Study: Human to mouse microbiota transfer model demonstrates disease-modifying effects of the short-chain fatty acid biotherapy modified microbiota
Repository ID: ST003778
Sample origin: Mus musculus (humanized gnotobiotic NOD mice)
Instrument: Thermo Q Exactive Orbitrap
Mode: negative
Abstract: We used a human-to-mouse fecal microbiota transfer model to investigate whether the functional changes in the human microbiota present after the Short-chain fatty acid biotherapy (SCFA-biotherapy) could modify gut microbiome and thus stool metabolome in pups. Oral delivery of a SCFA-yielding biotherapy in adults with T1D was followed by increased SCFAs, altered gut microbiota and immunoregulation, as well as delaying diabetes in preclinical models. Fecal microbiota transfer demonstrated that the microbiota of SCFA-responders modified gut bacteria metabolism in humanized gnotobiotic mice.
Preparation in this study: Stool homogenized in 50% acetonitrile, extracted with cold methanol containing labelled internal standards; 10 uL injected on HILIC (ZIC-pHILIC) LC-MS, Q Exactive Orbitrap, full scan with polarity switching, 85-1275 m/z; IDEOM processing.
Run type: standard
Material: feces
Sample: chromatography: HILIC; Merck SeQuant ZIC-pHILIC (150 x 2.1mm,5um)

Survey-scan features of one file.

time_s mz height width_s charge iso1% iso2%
197 372.2216 3.2e4 68 - - -
199 311.0991 1.4e5 23 1 27 -
199 340.2028 1.1e5 18 - - -
199 338.2087 3.4e4 17 - - -
200 459.3266 5.1e4 20 - - -
200 260.9287 3.2e4 52 - - -
201 397.2259 1.5e5 25 - - -
201 91.0217 8.1e4 7 - - -
201 263.1293 5.0e4 17 - - -
201 167.0375 4.5e4 16 - - -
201 349.1302 3.9e4 14 - - -
201 411.1035 3.9e4 10 - - -
202 337.3302 8.4e4 28 - - -
202 333.2202 6.1e4 23 - - -
202 313.1641 3.5e4 17 - - -
203 132.0566 1.3e5 5 - - -
203 136.0515 1.2e5 5 - - -
203 138.0670 5.8e4 5 - - -
203 501.1395 4.8e4 12 - - -
203 96.9598 3.5e4 12 - - -
203 282.9107 3.4e4 54 - - -
204 251.1481 1.1e5 19 - - -
204 298.1560 4.5e4 13 - - -
204 281.2648 3.2e4 9 - - -
205 140.9335 3.9e4 11 - - -
205 255.1820 3.7e4 14 - - -
206 327.1804 4.6e4 22 - - -
206 91.0216 9.6e4 6 - - -
206 307.2278 9.0e4 19 - - -
206 267.2329 7.5e4 22 - - -
206 157.0868 4.4e4 23 - - -
206 398.3272 3.6e4 16 - - -
206 269.1306 3.3e4 11 - - -
207 348.8825 5.1e4 6 - - -
207 536.2931 4.7e4 31 - - -
207 284.2513 3.8e4 6 - - -
207 265.1325 3.7e4 7 - - -
207 229.2078 3.6e4 13 - - -
208 187.0974 6.9e4 21 - - -
208 278.2208 6.7e4 24 - - -
208 283.2310 5.9e4 26 - - -
208 352.3219 4.3e4 34 - - -
208 155.1076 3.7e4 14 - - -
208 251.2018 3.6e4 9 - - -
208 324.2264 3.5e4 7 - - -
209 269.2121 1.2e5 18 - - -
209 255.2048 9.9e4 26 - - -
209 277.1441 7.9e4 14 - - -
209 239.2014 7.8e4 19 - - -
209 248.0797 7.0e4 19 - - -
209 142.0508 4.3e4 34 - - -
209 101.0242 3.1e4 6 - - -
209 214.8325 3.0e4 8 - - -
210 195.1388 1.5e5 12 - - -
210 136.0515 1.4e5 6 - - -
210 124.0515 1.3e5 6 - - -
210 225.1852 1.1e5 22 - - -
210 293.2109 9.8e4 16 - - -
210 133.0517 8.2e4 6 - - -
210 252.0731 6.5e4 9 - - -
210 207.1389 5.1e4 50 - - -
210 118.0409 4.5e4 15 - - -
210 111.0198 4.4e4 5 - - -
210 297.2797 4.4e4 16 - - -
210 316.0773 3.7e4 11 - - -
211 255.1966 8.4e4 26 - - -
211 270.2519 4.2e4 25 - - -
211 144.9812 4.0e4 20 - - -
212 280.2641 1.3e5 22 - - -
212 199.1632 1.2e5 12 - - -
212 311.2223 1.1e5 20 - - -
212 323.2226 1.1e5 22 - - -
212 254.2207 7.4e4 19 - - -
213 713.4726 1.3e5 68 - - -
213 315.0748 1.3e5 20 - - -
213 91.0216 1.2e5 7 - - -
213 277.1808 1.1e5 19 - - -
213 356.1713 9.1e4 14 - - -
213 299.2589 8.5e4 20 - - -
213 192.1155 5.6e4 19 - - -
213 537.2874 5.3e4 54 - - -
213 355.1506 5.3e4 12 - - -
213 264.1600 4.9e4 25 - - -
213 283.2474 4.3e4 10 - - -
213 243.1597 3.2e4 12 - - -
213 144.0664 3.1e4 7 - - -
214 167.0199 1.4e5 19 - - -
214 373.0448 4.7e4 14 - - -
214 329.1523 4.7e4 8 - - -
214 222.1134 4.3e4 20 - - -
214 261.1496 3.9e4 24 - - -
214 249.1860 3.7e4 15 - - -
215 279.1237 1.4e5 24 - - -
215 144.9649 1.3e5 9 - - -
215 278.2488 8.8e4 31 - - -
215 390.1170 7.7e4 24 - - -
215 281.2649 4.1e4 7 - - -
215 334.8759 4.1e4 22 - - -
215 94.9840 3.5e4 10 - - -
215 742.4989 3.5e4 19 - - -
215 527.0850 3.1e4 8 - - -
216 297.0470 1.0e5 27 - - -
216 407.2220 5.0e4 22 - - -
216 279.2488 4.1e4 9 - - -
217 222.1580 1.4e5 24 - - -
217 377.1579 9.6e4 18 - - -
217 271.2276 9.5e4 21 - - -
217 249.1496 9.4e4 23 - - -
217 199.1513 7.5e4 11 - - -
217 421.1213 4.6e4 21 - - -
217 255.2772 4.4e4 6 - - -
217 241.1809 4.2e4 18 - - -
217 133.0657 3.9e4 17 - - -
217 285.2068 3.6e4 10 - - -
218 267.1595 5.3e4 14 - - -
218 299.1856 3.7e4 6 - - -
218 122.0355 3.2e4 13 - - -
219 91.0217 1.4e5 8 - - -
219 490.3053 8.0e4 64 - - -
219 141.0920 3.8e4 14 - - -
219 170.9967 3.8e4 7 - - -
220 714.4749 5.7e4 46 - - -
220 276.2333 5.1e4 15 - - -
220 280.5791 4.8e4 17 - - -
220 227.1289 4.2e4 4 - - -
220 121.0405 3.7e4 10 - - -
220 148.0517 3.7e4 7 - - -
220 282.9106 3.3e4 7 - - -
220 160.9694 3.1e4 7 - - -
221 303.2332 1.6e5 23 - - -
221 206.1629 1.6e5 29 - - -
221 183.1388 9.6e4 32 - - -
221 414.1996 7.1e4 15 - - -
221 715.4708 6.4e4 64 - - -
221 269.1394 5.5e4 23 - - -
221 383.1752 4.2e4 15 - - -
221 167.0376 3.0e4 5 - - -
221 171.1322 4.0e4 17 - - -
221 257.1395 3.3e4 7 - - -
221 294.2435 3.2e4 7 - - -
222 227.1655 6.7e4 20 - - -
222 197.1545 6.5e4 20 - - -
222 298.0473 3.4e4 5 - - -
222 201.1497 3.1e4 7 - - -
223 205.1232 1.1e5 16 - - -
223 229.1441 3.5e4 7 - - -
223 260.9287 3.5e4 8 - - -
223 385.1679 3.5e4 22 - - -
223 140.9336 3.5e4 18 - - -
224 243.1961 4.5e4 24 - - -
224 348.8818 4.4e4 11 - - -
225 187.1339 5.4e4 21 - - -
225 127.0763 3.7e4 28 - - -
226 280.0774 1.1e5 20 - - -
226 411.1443 9.8e4 28 - - -
226 299.0260 9.0e4 12 - - -
226 202.0271 5.5e4 35 - - -
226 219.1389 4.0e4 9 - - -
227 209.1545 7.6e4 20 - - -
227 367.1806 7.2e4 10 - - -
227 220.9361 6.5e4 101 - - -
227 251.1649 5.0e4 33 - - -
227 562.7977 3.3e4 13 - - -
228 329.1903 6.7e4 7 - - -
228 199.1604 4.2e4 7 - - -
228 429.0929 3.9e4 14 - - -
228 229.1808 3.8e4 25 - - -
228 229.9349 3.7e4 21 - - -
228 222.9241 3.4e4 10 - - -
229 218.0539 6.2e4 24 - - -
229 145.9836 5.8e4 65 - - -
229 144.9811 4.4e4 14 - - -
229 343.0817 4.3e4 21 - - -
229 279.0875 4.0e4 19 - - -
229 105.0456 3.6e4 12 - - -
229 197.0818 3.4e4 7 - - -
230 201.0191 8.6e4 26 - - -
230 269.1756 7.5e4 19 - - -
230 213.1494 7.4e4 21 - - -
230 288.8961 5.8e4 46 - - -
230 119.0348 5.1e4 29 - - -
230 536.2932 4.4e4 11 - - -
230 248.9730 3.2e4 22 - - -
231 367.1666 1.5e5 32 - - -
231 452.0958 1.1e5 22 - - -
231 91.7804 6.4e4 12 - - -
231 134.0315 5.7e4 20 - - -
231 188.9305 4.5e4 36 - - -
232 132.0565 1.6e5 4 - - -
232 148.0515 1.5e5 5 - - -
232 145.0515 1.3e5 7 - - -
232 157.1056 1.1e5 14 - - -
232 149.0464 1.1e5 6 - - -
232 120.0566 9.0e4 4 - - -
232 270.2071 8.6e4 15 - - -
232 130.0411 5.5e4 10 - - -
232 451.1025 4.9e4 29 - - -
232 124.0014 4.2e4 32 - - -
232 167.0822 4.0e4 10 - - -
232 329.2327 3.6e4 27 - - -
232 414.1994 3.5e4 8 - - -
233 257.1544 1.4e5 11 - - -
233 470.1267 1.1e5 20 - - -
233 212.0749 8.0e4 16 - - -
233 179.1077 6.1e4 19 - - -
233 198.9541 5.8e4 17 - - -
233 191.1075 5.1e4 16 - - -
233 495.2915 4.2e4 13 - - -
233 156.1110 3.1e4 6 - - -
234 157.1451 1.6e5 11 - - -
234 199.1339 8.4e4 26 - - -
234 313.2382 8.0e4 25 - - -
234 498.2873 5.1e4 6 - - -
234 194.0822 4.3e4 23 - - -
234 187.0972 3.1e4 8 - - -
235 198.0594 1.0e5 13 - - -
235 197.1181 4.0e4 26 - - -
235 372.8781 4.2e4 8 - - -
235 451.3608 4.0e4 6 - - -
235 145.9706 3.6e4 5 - - -
236 241.1442 7.5e4 31 - - -
236 136.8627 3.6e4 137 - - -
236 103.0147 3.4e4 43 - - -
236 193.0505 3.3e4 19 - - -
237 215.1651 8.3e4 10 - - -
237 365.1023 6.0e4 25 - - -
237 200.1291 5.2e4 12 - - -
237 100.9884 4.1e4 21 - - -
237 235.1329 3.7e4 35 - - -
238 431.1168 1.2e5 38 - - -
238 367.0555 7.7e4 20 - - -
238 379.1181 7.4e4 27 - - -
238 256.1914 4.4e4 11 - - -
238 156.0666 4.3e4 32 - - -
238 203.0911 4.1e4 11 - - -
238 146.0610 3.9e4 21 - - -
238 249.0985 3.5e4 24 - - -
239 145.0516 1.6e5 4 - - -
239 122.0359 1.4e5 4 - - -
239 124.0516 1.2e5 4 - - -
239 123.0562 1.2e5 5 - - -
239 91.0300 1.0e5 5 - - -
239 147.0673 1.0e5 4 - - -
239 159.0668 1.0e5 5 - - -
239 130.0409 9.9e4 4 - - -
239 138.0671 8.9e4 5 - - -
239 133.0519 8.8e4 3 - - -
239 118.0409 8.3e4 6 - - -
239 201.1130 7.9e4 11 - - -
239 111.0563 7.7e4 6 - - -
239 149.0544 6.9e4 31 - - -
239 186.0780 6.4e4 11 - - -
239 198.0785 6.0e4 11 - - -
239 148.0260 5.0e4 16 - - -
239 97.0405 4.9e4 7 - - -
239 188.0941 4.8e4 7 - - -
239 111.0198 4.7e4 19 - - -
239 105.0456 4.5e4 8 - - -
239 138.0308 3.3e4 10 - - -
239 267.1595 3.2e4 7 - - -
240 150.0674 1.0e5 4 - - -
240 131.0358 8.1e4 9 - - -
240 95.0249 6.3e4 6 - - -
240 187.0617 5.5e4 27 - - -
240 367.0421 5.2e4 8 - - -
240 92.0253 5.2e4 18 - - -
240 113.0355 4.6e4 21 - - -
240 142.0508 3.7e4 11 - - -
240 239.0923 3.7e4 19 - - -
240 178.0950 3.2e4 5 - - -
241 367.0695 1.3e5 29 - - -
241 188.0539 1.1e5 16 - - -
241 188.1003 8.9e4 13 - - -
241 389.0985 8.2e4 20 - - -
241 227.1289 7.1e4 28 - - -
241 397.1288 6.4e4 28 - - -
241 211.0975 5.7e4 18 - - -
241 169.0771 4.3e4 17 - - -
241 395.1129 4.0e4 19 - - -
241 213.0775 3.2e4 9 - - -
242 130.0660 1.1e5 18 - - -
242 150.0085 1.1e5 13 - - -
242 367.1804 6.0e4 15 - - -
242 100.9890 4.0e4 11 - - -
242 240.1603 3.8e4 16 - - -
242 213.0556 3.2e4 21 - - -
243 227.0923 4.9e4 50 - - -
243 399.1073 4.1e4 20 - - -
243 351.0987 4.0e4 21 - - -
243 193.0868 3.8e4 20 - - -
243 360.8879 3.7e4 8 - - -
243 188.9308 3.7e4 12 - - -
244 151.0061 9.1e4 15 - - -
244 165.0551 7.8e4 15 - - -
244 220.0612 6.6e4 13 - - -
244 226.0719 6.3e4 22 - - -
244 134.0313 3.9e4 15 - - -
245 165.0653 5.9e4 8 - - -
245 128.0502 4.0e4 12 - - -
245 334.8764 3.9e4 4 - - -
245 229.9351 3.9e4 59 - - -
245 339.1990 3.6e4 8 - - -
246 188.0575 1.0e5 13 - - -
246 173.1181 9.6e4 24 - - -
246 249.1705 7.4e4 12 - - -
246 198.1499 6.7e4 25 - - -
246 188.0382 6.2e4 8 - - -
246 85.0292 4.6e4 8 - - -
247 192.0666 5.8e4 10 - - -
247 130.9310 3.7e4 84 - - -
247 123.9886 3.6e4 36 - - -
247 225.1133 3.0e4 26 - - -
248 155.0712 5.2e4 17 - - -
248 282.2517 3.9e4 4 - - -
248 105.9603 3.3e4 7 - - -
249 182.0092 7.9e4 16 - - -
249 162.0228 7.9e4 9 - - -
249 188.1018 5.0e4 11 - - -
249 207.0662 4.2e4 20 - - -
249 353.1025 3.3e4 28 - - -
249 196.0979 7.9e4 20 - - -
249 101.0426 6.8e4 16 - - -
249 761.4755 5.5e4 103 - - -
249 174.0561 3.7e4 10 - - -
250 264.1580 1.1e5 14 - - -
250 210.0773 6.4e4 21 - - -
250 309.0405 5.2e4 12 - - -
251 163.0762 1.5e5 13 - - -
251 367.0698 6.6e4 13 - - -
251 476.0864 3.1e4 9 - - -
252 343.1397 7.6e4 28 - - -
253 214.1810 8.7e4 17 - - -
253 89.0427 8.5e4 14 - - -
253 195.0662 7.4e4 15 - - -
253 193.1233 4.2e4 23 - - -
253 178.0952 3.1e4 33 - - -
254 468.1119 1.1e5 16 1 27 -
254 185.1181 8.6e4 29 - - -
254 225.1501 6.8e4 20 - - -
254 187.0399 6.1e4 11 - - -
254 85.0293 5.9e4 29 - - -
254 196.0616 4.2e4 17 - - -
254 105.0014 4.1e4 11 - - -
254 201.1495 3.2e4 20 - - -
255 181.0506 3.7e4 28 - - -
255 180.0301 3.7e4 13 - - -
256 333.1275 7.6e4 15 1 30 -
257 214.8326 3.6e4 16 - - -
257 187.1339 3.3e4 41 - - -
257 215.0925 3.2e4 15 - - -
258 170.1185 6.7e4 27 - - -
259 391.2847 1.5e5 25 1 35 -
259 145.0516 1.1e5 4 - - -
259 148.0516 7.4e4 5 - - -
259 273.0405 6.2e4 23 - - -
259 167.0712 3.0e4 20 - - -
262 302.1034 6.5e4 22 - - -
262 222.0771 5.8e4 22 - - -
262 153.0556 5.4e4 40 - - -
262 273.0767 4.8e4 28 - - -
265 122.0360 1.6e5 4 - - -
265 120.0566 1.5e5 4 - - -
265 150.0672 1.5e5 4 - - -
265 157.0509 1.4e5 13 - - -
265 131.0359 1.4e5 4 - - -
265 124.0515 1.3e5 4 - - -
265 133.0519 1.2e5 7 - - -
265 173.1181 1.1e5 14 - - -
265 110.0358 1.1e5 5 - - -
265 138.0671 1.1e5 5 - - -
265 130.0409 9.8e4 4 - - -
265 147.0675 9.1e4 5 - - -
265 105.0456 9.0e4 5 - - -
265 186.0781 8.7e4 7 - - -
265 180.0665 8.3e4 16 - - -
265 97.0406 7.8e4 4 - - -
265 95.0249 7.5e4 4 - - -
265 159.1025 6.3e4 15 - - -
265 111.0198 5.2e4 10 - - -
265 201.0773 4.6e4 8 - - -
265 125.0355 4.5e4 9 - - -
265 93.0093 4.4e4 10 - - -
265 138.0312 4.4e4 4 - - -
265 305.0821 4.3e4 30 - - -
265 113.0356 3.6e4 10 - - -
265 341.2808 3.5e4 26 - - -
265 168.1110 3.0e4 21 - - -
265 143.0825 3.0e4 32 - - -
266 213.0152 4.6e4 22 - - -
267 225.0075 1.2e5 21 - - -
267 201.1131 7.3e4 26 - - -
267 360.8875 3.5e4 53 - - -
267 191.1288 3.0e4 14 - - -
268 162.0230 9.3e4 12 - - -
272 204.0664 1.4e5 37 1 19 -
273 165.0920 1.3e5 16 1 13 -
273 167.0539 8.5e4 14 - - -
273 172.0403 4.1e4 20 - - -
274 145.0869 8.2e4 23 - - -
274 127.0763 7.7e4 31 - - -
